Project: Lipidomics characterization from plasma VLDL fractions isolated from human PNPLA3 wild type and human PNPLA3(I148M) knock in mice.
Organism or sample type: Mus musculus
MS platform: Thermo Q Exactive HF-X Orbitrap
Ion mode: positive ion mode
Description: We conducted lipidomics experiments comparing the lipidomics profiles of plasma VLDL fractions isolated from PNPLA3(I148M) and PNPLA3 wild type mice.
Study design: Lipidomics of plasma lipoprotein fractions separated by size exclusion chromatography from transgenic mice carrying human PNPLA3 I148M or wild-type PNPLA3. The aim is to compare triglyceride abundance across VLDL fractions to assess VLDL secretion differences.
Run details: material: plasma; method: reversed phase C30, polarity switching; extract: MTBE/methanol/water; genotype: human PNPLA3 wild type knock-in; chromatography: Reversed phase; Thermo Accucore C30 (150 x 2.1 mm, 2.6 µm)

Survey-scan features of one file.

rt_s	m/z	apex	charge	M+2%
1446	364.3052	1.2e5	-	-
1447	252.1452	1.4e5	-	-
1447	293.1723	1.3e5	-	-
1447	409.3717	1.2e5	-	-
1448	770.6893	3.7e5	-	-
1448	551.2408	3.5e5	-	-
1448	293.2086	1.8e5	-	-
1448	229.1913	1.5e5	-	-
1448	666.6025	1.4e5	-	-
1448	752.6363	1.4e5	-	-
1448	429.3187	1.3e5	-	-
1449	452.3581	1.9e5	-	-
1449	275.1465	1.3e5	-	-
1450	815.7175	1.9e5	-	-
1450	311.2077	1.7e5	-	-
1450	686.4398	1.7e5	-	-
1450	444.1862	1.5e5	-	-
1450	228.1456	1.4e5	-	-
1450	214.2165	1.4e5	-	-
1450	365.1552	1.6e5	-	-
1450	278.1601	1.5e5	-	-
1450	208.1445	1.2e5	-	-
1451	308.2432	2.3e5	-	-
1451	252.1811	2.1e5	-	-
1451	1071.9395	1.9e5	-	-
1451	293.1969	1.4e5	-	-
1451	937.0053	1.4e5	-	-
1451	238.1914	1.4e5	-	-
1452	313.9962	1.9e5	-	-
1452	966.0405	1.7e5	-	-
1453	384.3472	1.9e5	-	-
1453	365.1922	1.8e5	-	-
1453	272.1856	1.5e5	-	-
1453	706.5944	1.4e5	-	-
1453	216.1456	1.3e5	-	-
1453	245.1362	1.3e5	-	-
1453	211.1441	1.3e5	-	-
1454	331.1124	4.3e5	-	-
1455	432.2383	2.1e5	-	-
1455	291.2539	2.0e5	-	-
1455	1022.1025	1.8e5	-	-
1455	476.3067	1.4e5	-	-
1456	214.1801	1.9e5	-	-
1456	859.7620	1.7e5	-	-
1456	563.5340	1.3e5	-	-
1456	263.2229	1.2e5	-	-
1457	267.1434	1.9e5	-	-
1457	224.8737	1.6e5	-	-
1457	309.1534	1.4e5	-	-
1457	364.3050	1.2e5	-	-
1458	546.2855	4.4e5	-	-
1458	457.2773	2.8e5	-	-
1458	278.2690	2.4e5	-	-
1458	1127.1242	2.3e5	-	-
1458	204.1240	1.6e5	-	-
1458	257.0704	1.4e5	-	-
1458	381.3405	1.4e5	-	-
1458	252.1086	1.2e5	-	-
1458	421.3519	2.5e5	-	-
1458	444.3237	2.2e5	-	-
1458	220.1057	2.0e5	-	-
1458	293.2085	1.8e5	-	-
1458	335.9781	1.7e5	-	-
1458	571.4615	1.7e5	-	-
1458	309.1671	1.7e5	-	-
1458	257.1359	1.6e5	-	-
1458	349.2346	1.4e5	-	-
1458	243.0193	1.3e5	-	-
1459	283.1873	1.8e5	-	-
1459	475.3936	1.6e5	-	-
1459	232.1654	1.3e5	-	-
1460	477.4783	1.8e5	-	-
1460	235.1915	1.5e5	-	-
1460	211.0965	1.2e5	-	-
1461	264.1810	1.3e5	-	-
1461	739.7044	1.3e5	-	-
1462	407.3346	1.6e5	-	-
1462	273.1310	1.5e5	-	-
1462	257.1144	1.5e5	-	-
1462	354.2851	1.3e5	-	-
1463	294.1552	1.8e5	-	-
1463	1077.1615	1.3e5	-	-
1464	469.3933	1.7e5	-	-
1464	225.2073	1.5e5	-	-
1464	419.3150	1.5e5	-	-
1464	494.4770	1.3e5	-	-
1464	757.6930	1.7e5	-	-
1464	263.1115	1.6e5	-	-
1465	533.5408	1.9e5	-	-
1465	249.0958	1.5e5	-	-
1465	769.6904	1.3e5	-	-
1466	266.1728	3.2e5	-	-
1466	329.1570	1.9e5	-	-
1466	791.6901	1.7e5	-	-
1466	295.1514	1.4e5	-	-
1467	240.1532	1.6e5	-	-
1467	332.1489	1.5e5	-	-
1467	549.4820	1.5e5	-	-
1467	224.1586	1.5e5	-	-
1467	288.1301	1.3e5	-	-
1468	801.4951	1.3e5	-	-
1468	257.1144	1.2e5	-	-
1469	420.3319	1.6e5	-	-
1469	250.1296	1.5e5	-	-
1469	252.1452	1.5e5	-	-
1469	335.9782	1.3e5	-	-
1469	371.1021	1.2e5	-	-
1470	218.1081	1.6e5	-	-
1470	311.2079	1.4e5	-	-
1470	335.1443	1.3e5	-	-
1471	325.1981	2.2e5	-	-
1471	343.2456	2.1e5	-	-
1471	340.3323	2.0e5	-	-
1471	365.1553	1.7e5	-	-
1471	429.3190	1.4e5	-	-
1471	357.1518	1.4e5	-	-
1471	380.2774	1.4e5	-	-
1471	309.1532	1.3e5	-	-
1471	285.1920	1.1e5	-	-
1472	311.2557	2.1e5	-	-
1472	765.7196	1.9e5	-	-
1472	725.6882	1.8e5	-	-
1472	204.1240	1.7e5	-	-
1472	476.3068	1.5e5	-	-
1472	293.2084	1.4e5	-	-
1472	407.3350	1.4e5	-	-
1472	353.2297	1.3e5	-	-
1472	312.2023	1.2e5	-	-
1472	719.6503	2.5e5	-	-
1472	360.3236	2.3e5	-	-
1472	378.3211	1.9e5	-	-
1472	258.1561	1.8e5	-	-
1472	205.0748	1.7e5	-	-
1472	224.8739	1.6e5	-	-
1472	270.1559	1.6e5	-	-
1473	680.5788	4.4e5	-	-
1473	713.6562	2.6e5	-	-
1473	775.6953	1.7e5	-	-
1473	235.1915	1.6e5	-	-
1473	222.1713	1.5e5	-	-
1473	547.2891	1.5e5	-	-
1473	1071.9403	1.4e5	-	-
1473	368.3158	1.3e5	-	-
1473	577.5697	1.3e5	-	-
1474	281.1595	2.1e5	-	-
1474	299.2193	1.3e5	-	-
1474	269.1225	1.3e5	-	-
1475	415.2113	3.2e5	-	-
1475	251.1253	1.6e5	-	-
1475	322.2719	1.6e5	-	-
1475	271.1765	1.5e5	-	-
1476	320.2558	2.2e5	-	-
1476	475.3935	1.6e5	-	-
1476	1077.1623	1.6e5	-	-
1476	420.3320	1.4e5	-	-
1476	875.7554	1.4e5	-	-
1476	243.0194	1.4e5	-	-
1476	212.1951	1.4e5	-	-
1476	351.2134	1.3e5	-	-
1477	406.3291	4.3e5	-	-
1477	787.6878	2.6e5	-	-
1477	309.1305	2.4e5	-	-
1477	338.2175	2.1e5	-	-
1477	309.1673	1.7e5	-	-
1477	211.0966	1.6e5	-	-
1477	264.1811	1.6e5	-	-
1478	277.2021	2.4e5	-	-
1478	965.0364	2.4e5	1	-
1478	668.6178	2.0e5	-	-
1478	212.1396	1.8e5	-	-
1478	432.2807	1.7e5	-	-
1478	752.6360	1.2e5	-	-
1478	301.1262	1.9e5	-	-
1478	815.7171	1.7e5	-	-
1478	969.8902	1.6e5	-	-
1478	305.1572	1.3e5	-	-
1479	440.3139	1.8e5	-	-
1479	430.3643	1.7e5	-	-
1479	249.1330	1.7e5	-	-
1479	252.1085	1.5e5	-	-
1479	496.3850	1.4e5	-	-
1479	499.4038	1.3e5	-	-
1480	1100.0958	1.6e5	-	-
1481	313.1167	2.8e5	-	-
1481	669.6283	1.9e5	-	-
1481	477.4784	1.5e5	-	-
1483	214.1802	1.6e5	-	-
1484	686.4397	2.0e5	-	-
1484	740.7012	1.8e5	-	-
1484	341.2297	1.7e5	-	-
1484	293.1721	1.7e5	-	-
1484	381.3402	1.6e5	-	-
1484	281.2335	1.4e5	-	-
1485	748.5242	2.7e5	-	-
1485	265.1269	2.3e5	-	-
1485	875.7559	1.6e5	-	-
1485	563.5339	1.5e5	-	-
1485	339.2136	1.3e5	-	-
1485	201.1235	1.2e5	-	-
1485	432.2807	2.0e5	-	-
1485	518.2600	2.0e5	-	-
1485	361.2328	1.7e5	-	-
1485	349.2345	1.5e5	-	-
1485	224.1586	1.4e5	-	-
1485	476.3066	1.3e5	-	-
1486	757.6933	2.1e5	-	-
1486	571.4615	1.9e5	-	-
1486	441.2975	1.2e5	-	-
1487	658.5109	2.0e5	-	-
1487	533.5411	1.6e5	-	-
1487	288.1302	1.6e5	-	-
1488	419.3152	1.8e5	-	-
1488	325.2598	1.6e5	-	-
1488	365.1552	1.4e5	-	-
1488	310.1121	1.4e5	-	-
1489	210.0850	2.0e5	-	-
1489	264.1811	1.6e5	-	-
1489	229.1913	1.4e5	-	-
1489	293.1969	1.4e5	-	-
1489	305.1573	1.3e5	-	-
1489	351.2503	1.2e5	-	-
1490	1154.1536	2.1e5	-	-
1490	277.2021	1.7e5	-	-
1490	257.0704	1.4e5	-	-
1492	269.0646	3.8e5	-	-
1492	638.6279	1.8e5	-	-
1493	261.1962	2.0e5	-	-
1493	288.2532	1.4e5	-	-
1493	242.1247	1.3e5	-	-
1494	321.1663	1.5e5	-	-
1495	453.3252	1.8e5	-	-
1495	407.3347	1.7e5	-	-
1495	209.1649	1.6e5	-	-
1495	600.4684	1.4e5	-	-
1496	814.7149	2.7e5	-	-
1496	453.3980	1.7e5	-	-
1496	216.1456	1.5e5	-	-
1497	669.6287	1.8e5	-	-
1497	204.1595	1.8e5	-	-
1497	219.1239	1.5e5	-	-
1497	798.7203	1.3e5	-	-
1498	369.2977	2.6e5	-	-
1498	751.6332	2.6e5	-	-
1498	341.1117	2.5e5	-	-
1498	271.1764	1.8e5	-	-
1498	725.6878	1.7e5	-	-
1498	235.1916	1.7e5	-	-
1498	228.1456	1.7e5	-	-
1498	1071.9394	1.5e5	-	-
1498	273.1312	1.5e5	-	-
1498	689.6435	1.3e5	-	-
1498	222.1714	1.2e5	-	-
1498	214.2165	1.2e5	-	-
1499	272.1547	3.4e5	-	-
1499	381.1495	3.2e5	-	-
1499	229.1048	2.0e5	-	-
1499	994.0722	1.8e5	-	-
1499	252.1813	1.8e5	-	-
1499	706.5944	1.6e5	-	-
1499	1155.1563	1.6e5	-	-
1499	339.2138	1.5e5	-	-
1499	365.1548	1.5e5	-	-
1499	249.1331	1.5e5	-	-
1499	765.7194	1.4e5	-	-
1499	691.6115	1.3e5	-	-
1499	413.3237	1.7e5	-	-
1499	320.1464	1.3e5	-	-
1500	276.1067	4.2e5	-	-
1500	719.6506	2.2e5	-	-
1500	321.2644	2.0e5	-	-
1500	335.9783	1.4e5	-	-
1500	801.4948	1.4e5	-	-
1500	966.0410	1.3e5	-	-
1501	667.6626	1.9e5	-	-
1501	547.2889	1.8e5	-	-
1501	831.7094	1.8e5	-	-
1501	263.1116	1.6e5	-	-
1503	332.1490	1.8e5	-	-
1503	323.2187	1.2e5	-	-
1504	201.1597	3.0e5	-	-
1504	815.7169	1.7e5	-	-
1504	524.3672	1.5e5	-	-
1504	765.7199	1.4e5	-	-
1505	384.3473	1.7e5	-	-
1506	830.7100	1.8e5	-	-
1506	735.6381	1.8e5	-	-
1506	361.2331	1.7e5	-	-
1506	378.3208	1.6e5	-	-
1506	381.3402	1.4e5	-	-
1506	288.1302	1.3e5	-	-
1506	875.7546	2.1e5	-	-
1506	245.1361	1.9e5	-	-
1506	419.3152	1.9e5	-	-
1506	414.2698	1.6e5	-	-
1507	740.7014	2.0e5	-	-
1507	357.1519	1.7e5	-	-
1507	769.6932	1.5e5	-	-
1508	310.1122	1.3e5	-	-
1509	1022.1035	1.4e5	-	-
1510	1155.1557	1.5e5	-	-
1511	685.4362	4.0e5	1	-
1511	407.3347	1.6e5	-	-
1511	257.1360	1.6e5	-	-
1511	674.6202	1.4e5	-	-
1512	440.3139	1.8e5	-	-
1512	432.2807	1.8e5	-	-
1512	325.2598	1.6e5	-	-
1513	219.1450	3.2e5	-	-
1513	740.5776	3.0e5	-	-
1513	438.2276	2.7e5	-	-
1513	215.1755	2.2e5	-	-
1513	232.1545	2.2e5	-	-
1513	270.1424	2.2e5	-	-
1513	301.1262	2.1e5	-	-
1513	261.1961	1.9e5	-	-
1513	533.5408	1.8e5	-	-
1513	452.3584	1.7e5	-	-
1513	278.2691	1.5e5	-	-
1513	214.2165	1.3e5	-	-
1513	430.3644	1.2e5	-	-
1513	668.6179	1.8e5	-	-
1513	225.2073	1.4e5	-	-
1514	815.7167	1.7e5	-	-
1514	496.3847	1.4e5	-	-
1515	466.3763	1.6e5	-	-
1516	287.1466	2.8e5	-	-
1516	425.2872	2.4e5	-	-
1516	220.1058	2.0e5	-	-
1517	251.1252	2.4e5	-	-
1517	240.1706	2.4e5	-	-
1517	276.1192	2.0e5	-	-
1518	276.1568	2.7e5	-	-
1518	293.2698	2.7e5	-	-
1518	248.1120	2.4e5	-	-
1519	385.2925	3.8e5	-	-
1519	212.1758	2.8e5	-	-
1519	281.1593	2.6e5	-	-
1519	429.3187	1.9e5	-	-
1519	311.2077	1.9e5	-	-
1519	413.3237	1.7e5	-	-
1520	295.2129	4.4e5	-	-
1520	254.1243	4.2e5	-	-
1520	243.1452	4.0e5	-	-
1520	309.2280	3.7e5	-	-
1520	243.0913	2.8e5	-	-
1520	210.1602	2.8e5	-	-
1520	297.1923	2.7e5	-	-
1520	249.1333	2.5e5	-	-
1520	305.1572	2.2e5	-	-
1520	257.1143	2.2e5	-	-
1520	242.1247	1.8e5	-	-
1520	255.0750	4.3e5	-	-
1520	263.1250	4.3e5	-	-
1520	260.1353	4.3e5	-	-
1520	240.1081	3.7e5	-	-
1520	255.1450	3.7e5	-	-
1520	279.1563	3.7e5	-	-
1520	498.9014	3.1e5	-	-
1520	247.0779	3.0e5	-	-
1520	266.1235	3.0e5	-	-
1520	293.1971	2.9e5	-	-
1520	245.1071	2.9e5	-	-
1520	335.1442	2.8e5	-	-
1520	297.2284	2.4e5	-	-
1520	263.1491	2.4e5	-	-
1520	252.1087	2.3e5	-	-
1520	343.2342	2.3e5	-	-
1520	343.2090	2.1e5	-	-
1520	303.2541	2.0e5	-	-
1521	401.2258	4.4e5	-	-
1521	277.1660	4.3e5	-	-
1521	235.1186	4.2e5	-	-
1521	280.1765	4.0e5	-	-
1521	205.0197	4.0e5	-	-
1521	219.1605	3.9e5	-	-
1521	231.1351	3.8e5	-	-
1521	274.1509	3.7e5	-	-
1521	267.1564	3.6e5	-	-
1521	322.1620	3.1e5	-	-
1521	296.1333	3.1e5	-	-
1521	295.1511	3.1e5	-	-
1521	267.1444	3.1e5	-	-
1521	387.2105	3.1e5	-	-
1521	321.1919	3.0e5	-	-
1521	277.2023	3.0e5	-	-
1521	340.9318	3.0e5	-	-
1521	451.2034	2.9e5	-	-
1521	213.2073	2.9e5	-	-
1521	263.2231	2.9e5	-	-
1521	241.1295	2.8e5	-	-
1521	330.1883	2.8e5	-	-
1521	369.2244	2.8e5	-	-
1521	241.0696	2.8e5	-	-
1521	296.1713	2.7e5	-	-
1521	250.1661	2.7e5	-	-
1521	282.1923	2.7e5	-	-
1521	265.1408	2.6e5	-	-
1521	307.1764	2.6e5	-	-
1521	285.1920	2.6e5	-	-
1521	212.1145	2.6e5	-	-
